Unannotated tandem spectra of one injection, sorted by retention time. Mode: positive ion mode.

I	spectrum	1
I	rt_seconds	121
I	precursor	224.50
70.0638 / 107
80.9466 / 261
82.9444 / 74
85.0266 / 100
96.9208 / 61
100.0745 / 128
135.0028 / 897
144.1019 / 515
145.1044 / 84
149.0224 / 134
157.0978 / 113
169.0356 / 513
191.0194 / 348
203.0534 / 999
204.0566 / 141
204.1254 / 106
205.0671 / 72
205.1594 / 254
213.0010 / 91
215.0175 / 92
219.1771 / 81
220.1826 / 103

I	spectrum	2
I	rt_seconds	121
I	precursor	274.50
80.9478 / 287
82.9450 / 166
96.9228 / 105
135.0041 / 755
140.0685 / 67
144.1025 / 62
149.0240 / 999
150.0257 / 153
150.9775 / 165
154.9707 / 66
162.0507 / 176
164.9220 / 134
194.0235 / 257
203.0539 / 373
205.0866 / 97
213.0013 / 410
214.0051 / 80
221.0187 / 68
234.9815 / 403
258.1149 / 78
262.1282 / 100
267.0620 / 136

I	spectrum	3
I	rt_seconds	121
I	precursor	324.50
80.9467 / 101
82.9433 / 27
135.0014 / 999
136.0052 / 74
150.9760 / 102
154.9693 / 39
160.0332 / 43
162.0493 / 120
164.0296 / 35
164.9197 / 87
169.0347 / 121
174.0138 / 35
191.0398 / 63
194.0214 / 229
194.9605 / 33
196.0150 / 25
203.0521 / 202
209.9951 / 27
212.9982 / 134
234.9797 / 232
270.9572 / 74
272.9496 / 35

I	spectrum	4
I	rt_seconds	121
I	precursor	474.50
135.0035 / 931
150.9781 / 157
164.9216 / 202
191.0422 / 175
194.0242 / 545
213.0015 / 230
234.9834 / 999
250.9549 / 299
270.9615 / 437
272.9572 / 189
292.9407 / 160
304.9750 / 211
325.0122 / 169
341.0186 / 314
346.9975 / 177
359.0345 / 386
403.0095 / 236
404.9556 / 188
424.9937 / 344
429.0950 / 188
445.1217 / 274
460.9713 / 219

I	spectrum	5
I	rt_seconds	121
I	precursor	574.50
135.0031 / 793
150.9761 / 260
194.0225 / 564
203.0524 / 299
234.9814 / 999
250.9535 / 300
270.9582 / 283
292.9357 / 329
304.9750 / 254
325.0177 / 252
346.9933 / 515
350.8984 / 435
359.0278 / 618
403.0059 / 706
404.9537 / 302
424.9868 / 403
446.9705 / 731
462.9315 / 394
482.9493 / 291
504.9304 / 370
520.9166 / 258
540.9146 / 256

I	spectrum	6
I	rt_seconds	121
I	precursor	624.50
135.0016 / 519
194.0204 / 418
203.0501 / 378
234.9795 / 699
292.9380 / 283
346.9951 / 299
350.8960 / 288
355.0662 / 276
359.0297 / 319
403.0092 / 309
404.9528 / 302
424.9934 / 313
446.9715 / 999
462.9496 / 234
504.9291 / 408
516.9669 / 248
540.9067 / 501
542.9112 / 259
562.8911 / 280
564.8870 / 301
598.8712 / 268
610.1790 / 516

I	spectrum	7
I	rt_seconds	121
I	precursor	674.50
135.0013 / 434
194.0207 / 400
203.0515 / 452
234.9807 / 251
350.8950 / 388
359.0258 / 472
403.0116 / 281
404.9522 / 252
424.9894 / 304
446.9738 / 999
460.9726 / 250
462.9430 / 474
482.9455 / 396
504.9311 / 767
506.9304 / 255
520.9065 / 250
540.9068 / 226
562.8919 / 295
564.8901 / 273
578.8630 / 234
620.8517 / 303
622.8537 / 226

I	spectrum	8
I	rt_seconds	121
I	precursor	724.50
135.0029 / 382
194.0229 / 497
203.0544 / 829
352.8961 / 346
359.0329 / 420
403.0116 / 445
446.9749 / 999
460.9721 / 571
462.9599 / 566
504.9399 / 904
520.9194 / 379
522.8927 / 337
540.9088 / 617
542.9080 / 382
562.8957 / 606
593.0308 / 337
620.8501 / 431
622.8571 / 501
636.8231 / 408
638.8186 / 484
658.8269 / 604
678.8156 / 324

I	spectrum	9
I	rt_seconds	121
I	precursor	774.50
194.0233 / 432
203.0541 / 656
359.0316 / 580
446.9716 / 981
504.9404 / 578
562.8904 / 663
564.8896 / 463
578.8740 / 496
598.8730 / 539
620.8431 / 520
622.8513 / 415
636.8247 / 499
678.8063 / 852
680.8119 / 999
682.8193 / 612
692.8329 / 512
694.7832 / 402
696.7851 / 521
698.7961 / 433
710.9096 / 451
712.8644 / 390
718.9314 / 393

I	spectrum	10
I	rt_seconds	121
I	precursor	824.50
203.0538 / 999
219.0278 / 455
504.9368 / 460
562.8931 / 528
564.8923 / 363
620.8491 / 780
622.8557 / 719
636.8292 / 372
656.8346 / 385
678.8104 / 512
680.8106 / 638
682.8116 / 365
694.7917 / 335
696.7929 / 356
718.7595 / 427
736.7826 / 617
738.7701 / 428
740.7702 / 394
754.7559 / 336
774.7538 / 347
776.7318 / 340
790.8644 / 422

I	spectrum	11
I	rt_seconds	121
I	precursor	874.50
203.0525 / 464
620.8442 / 278
678.8084 / 520
680.8069 / 999
682.8011 / 292
694.9464 / 294
696.7866 / 358
736.7641 / 375
774.7664 / 290
780.4387 / 352
790.9038 / 307
796.7260 / 455
798.7266 / 296
810.7134 / 399
816.6965 / 325
826.9929 / 390
828.8391 / 281
838.6938 / 274
848.8536 / 318
851.8604 / 360
852.8319 / 334
864.8095 / 314

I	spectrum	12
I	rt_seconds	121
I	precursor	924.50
203.0525 / 688
219.0269 / 461
678.8189 / 735
680.8038 / 999
682.8077 / 576
696.7854 / 466
697.7964 / 469
716.7220 / 486
738.7632 / 833
790.8711 / 417
794.8279 / 471
796.7474 / 566
810.7723 / 422
832.8398 / 581
834.6672 / 483
836.8406 / 499
840.7535 / 498
842.9579 / 583
856.6779 / 530
907.7430 / 433
908.7936 / 605
918.7635 / 855

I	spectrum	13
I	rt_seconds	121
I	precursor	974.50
191.0386 / 512
203.0527 / 537
678.8014 / 481
680.7902 / 547
682.8149 / 757
754.6855 / 457
770.6946 / 477
780.4403 / 706
794.7261 / 483
800.7256 / 662
810.7263 / 999
813.7470 / 558
818.5551 / 527
848.9724 / 503
854.7378 / 486
863.5917 / 489
868.6790 / 781
884.6465 / 476
916.9065 / 481
923.7578 / 485
926.7790 / 692
958.7753 / 683

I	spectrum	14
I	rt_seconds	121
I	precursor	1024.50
203.0546 / 999
774.6909 / 724
796.7201 / 803
798.7228 / 934
848.5715 / 671
848.9926 / 959
861.9410 / 700
886.9296 / 733
911.6940 / 785
940.7983 / 688
952.7520 / 834
958.9224 / 758
962.7624 / 762
966.7496 / 764
968.6066 / 882
970.5399 / 905
971.8064 / 795
983.8675 / 768
1006.7346 / 780
1007.7531 / 734
1014.8738 / 732
1017.8509 / 732

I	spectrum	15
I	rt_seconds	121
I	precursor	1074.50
872.6504 / 728
902.8104 / 594
906.7122 / 657
915.8083 / 594
920.9045 / 599
952.7598 / 588
954.6841 / 823
964.7168 / 591
972.1977 / 612
973.8364 / 657
982.6122 / 708
989.7561 / 662
996.5872 / 999
1002.7216 / 583
1002.8702 / 828
1024.6068 / 634
1025.7206 / 586
1052.5242 / 640
1052.8252 / 736
1053.7616 / 779
1054.7100 / 709
1068.7090 / 645

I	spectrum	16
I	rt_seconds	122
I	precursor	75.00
52.0297 / 21
53.0019 / 91
54.0039 / 30
55.0545 / 75
56.0491 / 52
57.0565 / 65
58.0394 / 21
58.0639 / 98
59.0576 / 721
59.8593 / 29
60.0444 / 999
61.0394 / 306
63.9969 / 23
65.0381 / 37
68.0480 / 30
69.0430 / 53
70.0654 / 58
72.0805 / 40

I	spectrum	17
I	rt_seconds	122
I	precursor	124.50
55.0538 / 250
56.0493 / 480
57.0562 / 83
58.0649 / 847
59.0715 / 331
60.0439 / 96
60.0794 / 52
61.0101 / 361
70.0648 / 482
71.0561 / 71
72.0803 / 383
83.0584 / 57
84.0435 / 384
84.0808 / 316
87.0253 / 92
102.0537 / 83
104.0518 / 196
114.0639 / 117
116.0694 / 80
118.0855 / 999
119.0877 / 123
121.0323 / 68

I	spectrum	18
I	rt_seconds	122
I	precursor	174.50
56.0499 / 272
61.0110 / 223
70.0651 / 929
80.9477 / 131
84.0807 / 200
85.0285 / 206
103.0397 / 246
116.0715 / 153
118.0867 / 428
126.0301 / 217
130.0888 / 163
133.0325 / 162
135.0044 / 309
141.0423 / 557
143.1181 / 145
152.0106 / 409
157.0984 / 702
158.0994 / 204
162.1133 / 930
166.0849 / 130
169.0373 / 999
170.0382 / 166

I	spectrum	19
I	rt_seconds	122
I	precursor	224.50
70.0658 / 129
80.9483 / 265
82.9452 / 80
85.0289 / 92
100.0763 / 144
135.0034 / 917
141.0414 / 72
144.1026 / 609
145.1023 / 96
149.0246 / 119
157.0977 / 138
169.0368 / 469
191.0197 / 316
203.0544 / 999
203.1433 / 95
204.0570 / 142
204.1253 / 101
205.0677 / 114
205.1606 / 220
213.0018 / 119
217.1317 / 73
220.1842 / 100

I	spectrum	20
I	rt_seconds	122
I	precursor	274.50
80.9478 / 313
82.9443 / 165
96.9210 / 68
104.1081 / 52
121.0302 / 55
135.0027 / 697
149.0242 / 999
150.0258 / 86
150.9771 / 137
154.9704 / 79
162.0506 / 175
164.9236 / 96
174.0132 / 63
194.0217 / 188
203.0532 / 340
205.0867 / 52
212.9993 / 314
221.0202 / 51
234.9827 / 275
258.1071 / 54
262.1293 / 85
267.0588 / 98

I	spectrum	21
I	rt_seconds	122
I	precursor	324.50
80.9463 / 78
135.0015 / 999
136.0052 / 46
142.9371 / 32
150.9750 / 102
154.9673 / 33
162.0496 / 100
164.0297 / 36
164.9211 / 91
169.0352 / 120
174.0118 / 37
191.0388 / 81
194.0212 / 254
203.0515 / 194
212.9994 / 159
234.9812 / 228
270.9579 / 107
272.9546 / 34
280.9570 / 52
301.1366 / 57
302.1261 / 33
315.0075 / 33

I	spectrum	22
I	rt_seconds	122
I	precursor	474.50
135.0023 / 975
194.0232 / 596
212.9983 / 230
234.9823 / 999
250.9534 / 235
270.9597 / 592
272.9537 / 236
292.9423 / 231
304.9754 / 278
315.0038 / 207
325.0149 / 222
341.0164 / 344
346.9974 / 217
359.0296 / 652
362.9364 / 218
403.0110 / 432
404.9523 / 326
424.9926 / 586
429.0890 / 321
445.1220 / 409
460.9705 / 345
462.9726 / 226

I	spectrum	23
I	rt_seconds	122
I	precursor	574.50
135.0022 / 710
150.9763 / 266
194.0230 / 528
203.0524 / 375
213.0004 / 236
234.9825 / 999
250.9553 / 285
270.9566 / 257
292.9424 / 290
304.9767 / 258
346.9948 / 343
350.8990 / 372
352.8908 / 314
359.0289 / 652
403.0107 / 596
404.9540 / 294
424.9908 / 390
446.9716 / 738
482.9501 / 240
504.9370 / 297
518.9404 / 234
540.9122 / 221

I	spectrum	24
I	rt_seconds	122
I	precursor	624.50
135.0029 / 593
194.0222 / 581
203.0544 / 500
234.9837 / 682
346.9991 / 326
350.9013 / 414
352.9011 / 304
355.0728 / 528
359.0279 / 685
403.0097 / 879
404.9547 / 481
424.9929 / 544
446.9763 / 999
460.9646 / 335
462.9402 / 507
504.9316 / 687
520.9072 / 316
540.9091 / 579
542.9049 / 310
562.8916 / 321
610.1851 / 857
611.1852 / 459

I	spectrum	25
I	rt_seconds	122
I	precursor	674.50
135.0028 / 406
194.0236 / 319
203.0520 / 833
219.0264 / 259
234.9838 / 315
304.9783 / 241
359.0301 / 580
403.0153 / 306
404.9511 / 402
424.9934 / 314
446.9787 / 999
460.9716 / 279
462.9438 / 335
482.9504 / 344
504.9323 / 541
540.9130 / 251
562.8903 / 316
593.0258 / 242
620.8544 / 353
622.8457 / 280
650.9758 / 275
656.8278 / 294

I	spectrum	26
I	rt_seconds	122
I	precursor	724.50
135.0029 / 396
194.0227 / 339
203.0536 / 999
219.0289 / 423
359.0356 / 336
404.9525 / 393
424.9936 / 424
446.9724 / 772
460.9719 / 440
462.9524 / 438
504.9319 / 871
520.9089 / 323
540.9101 / 540
564.8972 / 439
593.0308 / 335
620.8525 / 480
622.8460 / 381
638.8206 / 462
656.8391 / 343
658.8203 / 532
660.8336 / 361
708.9407 / 361

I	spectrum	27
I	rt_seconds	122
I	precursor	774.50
203.0521 / 881
219.0262 / 373
359.0289 / 570
446.9725 / 631
492.6554 / 394
504.9275 / 552
562.8900 / 595
564.8851 / 438
578.8718 / 379
606.5746 / 388
620.8514 / 426
622.8503 / 354
638.8133 / 432
664.5241 / 336
678.8146 / 635
680.8096 / 999
682.8177 / 388
694.7940 / 415
696.7789 / 581
716.7886 / 404
718.9369 / 374
730.9229 / 359

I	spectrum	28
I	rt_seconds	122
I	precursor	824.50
203.0530 / 944
219.0237 / 519
504.9317 / 551
562.8910 / 681
600.8658 / 534
620.8471 / 875
622.8458 / 999
624.8582 / 529
638.8188 / 543
674.8055 / 537
678.8037 / 884
680.8108 / 820
694.7955 / 675
696.7740 / 588
732.9054 / 601
734.9149 / 685
738.7656 / 964
740.7631 / 606
754.7434 / 825
756.7422 / 664
776.7422 / 527
788.8787 / 573

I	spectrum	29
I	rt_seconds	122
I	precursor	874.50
203.0522 / 862
219.0242 / 360
359.0387 / 324
563.9003 / 326
620.8563 / 427
622.8506 / 392
678.8101 / 541
680.8043 / 999
682.8016 / 396
684.8245 / 308
696.7775 / 466
738.7559 / 365
754.7099 / 309
766.7531 / 294
794.8701 / 330
798.7279 / 316
802.8614 / 334
814.7090 / 384
820.7335 / 475
826.7027 / 329
848.6639 / 319
852.6974 / 401

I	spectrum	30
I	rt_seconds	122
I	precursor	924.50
203.0537 / 941
219.0308 / 500
678.8182 / 637
680.8083 / 663
682.8007 / 460
694.7881 / 492
750.8377 / 651
752.7617 / 569
754.7700 / 610
756.7557 / 483
777.6065 / 488
860.8282 / 606
864.8196 / 472
882.8508 / 539
886.7516 / 463
887.8194 / 583
893.8410 / 572
902.8341 / 544
903.5083 / 497
904.7902 / 999
906.2079 / 527
908.8100 / 625

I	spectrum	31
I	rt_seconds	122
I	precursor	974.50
203.0523 / 999
680.8116 / 905
756.9019 / 767
778.7711 / 921
796.9185 / 810
830.7161 / 754
843.7121 / 712
900.5488 / 937
900.8965 / 736
910.9359 / 839
914.7934 / 869
930.6270 / 748
940.8426 / 811
953.6423 / 787
953.7838 / 909
954.3413 / 890
954.6383 / 760
954.8232 / 739
960.7111 / 920
962.7615 / 819
964.7758 / 896
968.7620 / 820

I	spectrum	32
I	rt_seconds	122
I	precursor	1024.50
203.0525 / 723
782.4268 / 815
793.8525 / 677
794.8354 / 967
796.7297 / 873
832.6572 / 669
858.7178 / 999
896.3160 / 663
918.7916 / 914
924.6386 / 730
928.6602 / 675
938.8237 / 783
942.7180 / 734
946.7241 / 787
964.5820 / 688
964.7531 / 719
970.7366 / 667
975.8972 / 910
995.7825 / 813
1000.7010 / 701
1004.8415 / 706
1016.8217 / 656

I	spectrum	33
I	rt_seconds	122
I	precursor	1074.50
203.0531 / 812
800.4192 / 768
830.7547 / 668
934.4930 / 686
944.7872 / 999
949.6198 / 671
974.7888 / 678
976.7261 / 896
980.5613 / 703
983.6819 / 757
1000.8191 / 687
1003.5537 / 636
1016.7338 / 718
1019.7684 / 692
1021.6439 / 773
1028.3263 / 749
1036.7938 / 802
1047.8368 / 600
1054.4004 / 652
1055.6613 / 653
1056.7247 / 607
1058.6707 / 655

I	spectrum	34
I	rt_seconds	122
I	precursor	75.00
53.0005 / 75
53.0371 / 21
54.0002 / 20
55.0523 / 141
56.0476 / 58
57.0563 / 50
58.0624 / 84
59.0570 / 680
60.0432 / 999
61.0390 / 316
63.9965 / 21
65.0402 / 35
69.0385 / 27
70.0648 / 95
72.0799 / 35
73.0610 / 44

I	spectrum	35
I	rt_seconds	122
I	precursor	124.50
55.0539 / 181
56.0491 / 464
57.0572 / 86
58.0649 / 874
59.0715 / 298
60.0433 / 116
61.0101 / 322
70.0649 / 472
71.0598 / 106
72.0796 / 330
73.0645 / 60
74.0234 / 64
84.0437 / 230
84.0804 / 322
86.0606 / 55
87.0257 / 64
102.0543 / 94
104.0515 / 176
114.0654 / 134
116.0692 / 86
118.0858 / 999
119.0883 / 107

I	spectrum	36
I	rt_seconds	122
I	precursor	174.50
56.0499 / 321
60.0814 / 168
61.0112 / 278
70.0654 / 836
84.0814 / 156
85.0289 / 223
103.0401 / 224
104.0532 / 150
110.0713 / 126
116.0714 / 198
118.0868 / 390
126.0314 / 179
130.0887 / 134
133.0337 / 210
135.0045 / 308
141.0414 / 410
152.0103 / 336
157.0984 / 758
158.1024 / 187
162.1140 / 874
163.1158 / 146
169.0371 / 999

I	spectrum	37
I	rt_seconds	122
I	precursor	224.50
70.0634 / 94
80.9468 / 260
85.0271 / 77
100.0749 / 125
135.0030 / 919
141.0400 / 79
144.1023 / 511
145.1026 / 115
149.0233 / 124
157.0977 / 117
169.0365 / 473
177.1258 / 66
191.0191 / 287
203.0538 / 999
203.1435 / 77
204.0582 / 91
204.1261 / 109
205.0675 / 77
205.1590 / 241
212.9994 / 79
219.1759 / 82
220.1839 / 79

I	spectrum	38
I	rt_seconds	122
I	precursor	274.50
80.9468 / 355
82.9437 / 171
96.9209 / 97
135.0020 / 686
140.0672 / 58
149.0222 / 999
150.0240 / 122
150.9764 / 119
154.9687 / 79
162.0499 / 187
164.9194 / 97
194.0237 / 255
203.0522 / 353
205.0867 / 98
212.9987 / 375
221.0189 / 57
225.0342 / 66
234.9814 / 364
258.1094 / 92
262.1285 / 97
267.0584 / 129
270.9632 / 69

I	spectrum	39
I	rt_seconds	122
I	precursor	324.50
80.9466 / 75
82.9436 / 24
135.0020 / 999
136.0046 / 44
142.9401 / 23
150.0140 / 25
150.9763 / 90
154.9696 / 35
162.0497 / 91
164.9220 / 82
169.0355 / 92
174.0132 / 27
191.0394 / 60
194.0221 / 218
203.0520 / 172
209.9982 / 24
212.9983 / 113
234.9811 / 191
270.9566 / 105
272.9537 / 32
301.1389 / 33
302.1200 / 23

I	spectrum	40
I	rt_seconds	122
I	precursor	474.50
135.0017 / 899
164.9183 / 165
191.0405 / 165
194.0210 / 540
213.0002 / 213
221.0817 / 154
234.9806 / 999
247.0177 / 165
270.9597 / 416
272.9543 / 154
286.9325 / 181
292.9415 / 181
304.9738 / 203
341.0171 / 385
346.9940 / 152
359.0303 / 451
403.0107 / 288
404.9553 / 248
424.9917 / 460
429.0913 / 243
445.1229 / 375
460.9680 / 223

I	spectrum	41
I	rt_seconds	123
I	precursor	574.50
135.0020 / 684
194.0228 / 462
203.0513 / 256
234.9821 / 999
270.9604 / 254
292.9388 / 326
325.0098 / 213
346.9924 / 285
350.8999 / 373
352.8954 / 259
359.0291 / 605
376.9150 / 235
403.0060 / 542
404.9533 / 330
418.9887 / 284
424.9904 / 397
446.9741 / 765
462.9370 / 266
482.9441 / 334
504.9306 / 322
520.8990 / 255
540.9052 / 321

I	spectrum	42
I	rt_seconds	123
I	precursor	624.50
135.0028 / 541
194.0239 / 424
203.0532 / 472
234.9827 / 610
304.9770 / 274
350.9018 / 290
355.0709 / 380
359.0295 / 471
403.0075 / 401
404.9557 / 394
424.9940 / 276
446.9746 / 999
462.9571 / 300
504.9363 / 582
540.9085 / 593
542.9139 / 285
562.8906 / 368
598.8680 / 286
600.8639 / 277
610.1839 / 618
611.1833 / 456
612.1909 / 293

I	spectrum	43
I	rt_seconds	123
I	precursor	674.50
135.0023 / 432
194.0232 / 335
203.0529 / 682
234.9813 / 402
350.9015 / 348
359.0297 / 613
403.0100 / 363
446.9747 / 999
460.9753 / 262
462.9478 / 478
482.9561 / 261
504.9351 / 630
540.9213 / 272
562.8967 / 362
564.8868 / 279
574.9141 / 292
580.8644 / 311
620.8546 / 441
622.8442 / 370
624.8581 / 293
652.9604 / 269
658.8267 / 261

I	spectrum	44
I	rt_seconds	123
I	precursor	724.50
194.0212 / 509
203.0530 / 999
219.0268 / 501
304.9743 / 419
350.8991 / 427
359.0317 / 694
424.9866 / 407
446.9738 / 956
460.9726 / 644
462.9508 / 515
504.9301 / 976
520.8990 / 639
540.9092 / 508
593.0272 / 479
620.8577 / 713
622.8591 / 537
638.8207 / 467
640.8013 / 467
656.8143 / 410
658.8259 / 656
680.8196 / 464
704.9045 / 408

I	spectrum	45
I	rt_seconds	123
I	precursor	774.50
203.0513 / 999
219.0242 / 352
359.0282 / 440
383.1101 / 317
446.9701 / 482
504.9297 / 416
520.9051 / 295
540.8996 / 301
562.8871 / 589
564.8890 / 456
578.8716 / 432
620.8492 / 415
622.8505 / 364
634.8251 / 284
678.8007 / 398
680.8093 / 476
694.7852 / 413
696.7614 / 323
704.8258 / 287
712.9302 / 271
718.9235 / 278
732.9137 / 313

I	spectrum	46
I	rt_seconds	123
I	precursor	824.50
203.0509 / 717
219.0261 / 334
383.1226 / 314
446.9764 / 451
504.9312 / 584
520.9003 / 371
562.8916 / 576
564.8914 / 386
620.8537 / 999
622.8419 / 985
624.8474 / 339
664.5490 / 355
678.8091 / 590
680.7902 / 296
680.8186 / 465
682.8097 / 355
694.7761 / 344
696.7787 / 500
736.7714 / 421
738.7706 / 442
740.7581 / 368
792.7363 / 305

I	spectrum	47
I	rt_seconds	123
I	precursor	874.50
203.0527 / 719
219.0253 / 502
622.8457 / 551
636.8127 / 369
678.8079 / 753
680.8027 / 999
682.7997 / 391
694.7751 / 431
696.7712 / 719
734.8591 / 377
738.7642 / 370
762.9022 / 461
764.9313 / 366
778.7276 / 484
790.8677 / 545
794.7222 / 421
796.7201 / 403
804.8718 / 396
806.8620 / 415
827.0085 / 450
836.7922 / 384
856.6735 / 426

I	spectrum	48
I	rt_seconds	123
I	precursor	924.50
203.0531 / 999
620.8679 / 752
678.8088 / 909
680.8085 / 848
682.7974 / 922
696.7759 / 631
698.7777 / 568
732.9007 / 785
738.7675 / 885
759.6191 / 543
800.7725 / 704
812.6852 / 578
820.5233 / 710
823.7508 / 531
824.8678 / 580
828.8580 / 500
840.6807 / 503
854.8528 / 510
862.8368 / 662
867.8112 / 514
875.8200 / 600
892.6928 / 572

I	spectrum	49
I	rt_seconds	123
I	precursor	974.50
203.0527 / 999
678.8171 / 759
790.6167 / 705
790.8857 / 732
812.6962 / 720
848.7916 / 823
848.9893 / 735
865.8727 / 879
884.8071 / 843
885.8235 / 730
911.7576 / 783
912.6353 / 763
914.6287 / 809
918.8208 / 855
934.8008 / 696
946.2910 / 706
949.9097 / 680
952.6350 / 899
955.8386 / 828
956.8775 / 683
962.7495 / 859
971.7533 / 781

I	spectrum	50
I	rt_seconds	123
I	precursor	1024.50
796.4238 / 633
796.7200 / 757
798.4227 / 590
798.7061 / 588
800.4156 / 650
821.7429 / 721
914.8354 / 716
916.6146 / 746
932.3337 / 768
937.7830 / 590
938.7816 / 592
942.7766 / 999
948.7551 / 618
954.7760 / 623
964.7433 / 672
974.6146 / 649
981.7899 / 602
982.7337 / 724
995.8666 / 635
1000.7755 / 613
1002.7319 / 611
1016.8414 / 665

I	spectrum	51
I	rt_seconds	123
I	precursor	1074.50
870.8086 / 513
872.6387 / 663
898.6779 / 502
919.7384 / 623
930.8044 / 507
966.2626 / 999
976.5765 / 523
984.7657 / 684
986.6170 / 522
986.7299 / 506
988.5917 / 603
1005.2047 / 491
1010.7124 / 510
1048.6735 / 705
1049.6875 / 501
1051.0535 / 564
1051.8169 / 498
1054.2413 / 585
1054.8082 / 586
1058.6881 / 629
1062.7560 / 502
1069.8417 / 798

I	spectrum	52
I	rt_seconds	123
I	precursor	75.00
53.0031 / 33
55.0539 / 94
56.0487 / 56
57.0562 / 30
58.0270 / 29
58.0647 / 77
59.0582 / 646
60.0437 / 999
61.0391 / 255
63.9955 / 26
65.0358 / 30
69.0415 / 60
70.0645 / 47
72.0806 / 26

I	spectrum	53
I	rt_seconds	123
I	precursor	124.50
55.0549 / 129
56.0502 / 519
57.0564 / 62
58.0654 / 970
59.0725 / 353
60.0448 / 91
61.0113 / 414
70.0656 / 462
71.0615 / 81
72.0815 / 331
80.9483 / 55
83.0583 / 65
84.0447 / 167
84.0811 / 418
86.0602 / 56
87.0265 / 98
102.0562 / 103
104.0544 / 148
114.0662 / 136
116.0718 / 116
118.0871 / 999
119.0890 / 97

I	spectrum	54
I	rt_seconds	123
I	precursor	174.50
56.0487 / 276
59.0639 / 131
60.0797 / 122
61.0097 / 276
70.0636 / 737
80.9460 / 116
84.0793 / 209
85.0268 / 210
103.0377 / 190
104.0503 / 143
110.0688 / 128
116.0701 / 180
118.0853 / 397
126.0288 / 216
130.0866 / 170
133.0299 / 200
135.0023 / 280
141.0400 / 524
152.0082 / 326
157.0968 / 712
162.1116 / 866
169.0347 / 999

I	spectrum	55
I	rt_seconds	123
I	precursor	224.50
70.0641 / 90
80.9466 / 255
82.9427 / 59
85.0268 / 88
100.0740 / 96
135.0023 / 836
141.0410 / 64
144.1012 / 475
145.0992 / 73
149.0230 / 128
157.0972 / 117
164.9209 / 61
169.0355 / 453
191.0191 / 238
203.0521 / 999
204.0558 / 128
204.1264 / 90
205.0672 / 107
205.1582 / 205
212.9978 / 73
215.0170 / 103
220.1796 / 79

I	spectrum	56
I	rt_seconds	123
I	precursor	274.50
80.9462 / 322
82.9429 / 147
96.9198 / 92
104.1046 / 65
135.0003 / 754
149.0210 / 999
150.0243 / 119
150.9763 / 128
154.9669 / 69
162.0472 / 174
164.9196 / 137
165.0121 / 68
174.0109 / 66
194.0200 / 250
203.0502 / 333
205.0830 / 82
212.9976 / 377
234.9803 / 308
258.1084 / 72
262.1263 / 54
267.0535 / 110
270.9559 / 53

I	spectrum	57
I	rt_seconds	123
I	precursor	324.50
80.9477 / 73
135.0023 / 999
136.0072 / 53
142.9404 / 41
150.9768 / 110
154.9701 / 36
160.0357 / 32
162.0503 / 88
164.0324 / 31
164.9208 / 87
169.0362 / 102
174.0134 / 45
191.0383 / 60
194.0217 / 248
203.0524 / 198
212.9999 / 142
234.9814 / 226
247.0170 / 33
270.9584 / 113
272.9575 / 44
301.1431 / 37
302.1283 / 39

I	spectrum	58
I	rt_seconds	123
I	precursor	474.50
135.0021 / 963
150.9763 / 171
164.9211 / 156
191.0401 / 166
194.0211 / 579
212.9985 / 255
234.9803 / 999
247.0138 / 147
270.9576 / 487
272.9542 / 150
280.9645 / 160
292.9374 / 206
304.9736 / 244
341.0150 / 339
346.9931 / 213
359.0274 / 437
362.9372 / 158
403.0116 / 339
404.9515 / 258
424.9915 / 328
429.0898 / 259
445.1213 / 316

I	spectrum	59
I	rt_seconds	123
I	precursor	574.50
135.0015 / 817
191.0394 / 231
194.0212 / 576
203.0519 / 261
212.9970 / 259
234.9805 / 999
250.9536 / 267
270.9569 / 352
292.9375 / 291
346.9901 / 310
350.8986 / 308
359.0274 / 528
403.0106 / 670
404.9543 / 327
424.9911 / 509
446.9727 / 776
462.9336 / 369
482.9526 / 294
504.9342 / 239
520.9152 / 280
540.9080 / 321
542.8998 / 260

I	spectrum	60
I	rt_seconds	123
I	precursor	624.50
135.0017 / 454
194.0219 / 418
203.0519 / 320
234.9813 / 526
292.9396 / 319
346.9925 / 275
350.8962 / 398
355.0695 / 333
359.0298 / 499
403.0092 / 337
404.9515 / 365
424.9915 / 319
446.9758 / 999
504.9335 / 425
540.9018 / 533
542.9050 / 316
562.8973 / 333
600.8632 / 288
602.9053 / 266
610.1772 / 609
611.1859 / 315
612.1846 / 270

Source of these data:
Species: Homo sapiens
Mass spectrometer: TripleTOF 5600+
Sample: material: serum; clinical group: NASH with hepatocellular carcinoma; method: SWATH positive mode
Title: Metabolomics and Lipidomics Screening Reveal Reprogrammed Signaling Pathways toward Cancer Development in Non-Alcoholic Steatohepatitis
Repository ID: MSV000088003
